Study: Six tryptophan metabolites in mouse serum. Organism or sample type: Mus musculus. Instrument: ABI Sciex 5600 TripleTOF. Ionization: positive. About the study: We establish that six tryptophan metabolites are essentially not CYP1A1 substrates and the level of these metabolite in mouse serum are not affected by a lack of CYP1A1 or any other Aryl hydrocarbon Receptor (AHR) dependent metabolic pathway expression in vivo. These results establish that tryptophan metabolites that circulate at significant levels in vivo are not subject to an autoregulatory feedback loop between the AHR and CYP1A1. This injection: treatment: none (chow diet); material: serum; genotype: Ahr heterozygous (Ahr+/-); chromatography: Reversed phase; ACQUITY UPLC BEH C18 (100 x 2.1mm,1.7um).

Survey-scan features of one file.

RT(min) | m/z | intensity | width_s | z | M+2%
16.88 | 806.0648 | 1.7e3 | 23 | - | -
16.88 | 391.3308 | 1.3e3 | 52 | - | -
16.88 | 619.4395 | 1.0e3 | 16 | - | -
16.88 | 766.5323 | 9.7e2 | 36 | - | -
16.92 | 526.4306 | 1.4e3 | 10 | - | -
16.92 | 791.6098 | 1.4e3 | 39 | - | -
16.92 | 820.8839 | 1.3e3 | 47 | - | -
16.92 | 115.9629 | 4.3e2 | 60 | - | -
16.97 | 531.3829 | 1.6e3 | 18 | - | -
16.97 | 864.5209 | 1.2e3 | 18 | - | -
16.97 | 434.2948 | 9.7e2 | 23 | - | -
16.97 | 355.2784 | 8.3e2 | 16 | - | -
16.97 | 502.3286 | 4.2e2 | 21 | - | -
17.01 | 377.3238 | 1.2e3 | 13 | - | -
17.01 | 868.5357 | 1.1e3 | 39 | - | -
17.01 | 664.4476 | 1.1e3 | 26 | - | -
17.01 | 404.7845 | 1.1e3 | 16 | - | -
17.01 | 802.6120 | 1.1e3 | 28 | - | -
17.01 | 422.3824 | 1.1e3 | 18 | - | -
17.01 | 397.1803 | 9.3e2 | 18 | - | -
17.01 | 126.9586 | 8.1e2 | 39 | - | -
17.01 | 423.7611 | 8.0e2 | 10 | - | -
17.01 | 394.3532 | 7.7e2 | 16 | - | -
17.01 | 217.1050 | 4.3e2 | 26 | - | -
17.01 | 85.9399 | 3.7e2 | 26 | - | -
17.05 | 816.6226 | 1.0e3 | 36 | - | -
17.05 | 421.2637 | 9.9e2 | 47 | - | -
17.05 | 353.1532 | 7.0e2 | 16 | - | -
17.09 | 798.5931 | 1.6e3 | 26 | - | -
17.09 | 730.5709 | 1.4e3 | 41 | - | -
17.09 | 770.5537 | 1.3e3 | 34 | - | -
17.09 | 816.8251 | 1.2e3 | 54 | - | -
17.09 | 663.4463 | 1.1e3 | 10 | - | -
17.09 | 804.6246 | 9.8e2 | 23 | - | -
17.09 | 405.2933 | 7.7e2 | 13 | - | -
17.09 | 441.2099 | 6.5e2 | 28 | - | -
17.09 | 809.6318 | 3.9e2 | 18 | - | -
17.14 | 384.3256 | 1.6e3 | 16 | - | -
17.14 | 341.3051 | 1.1e3 | 31 | - | -
17.14 | 522.3479 | 1.0e3 | 21 | - | -
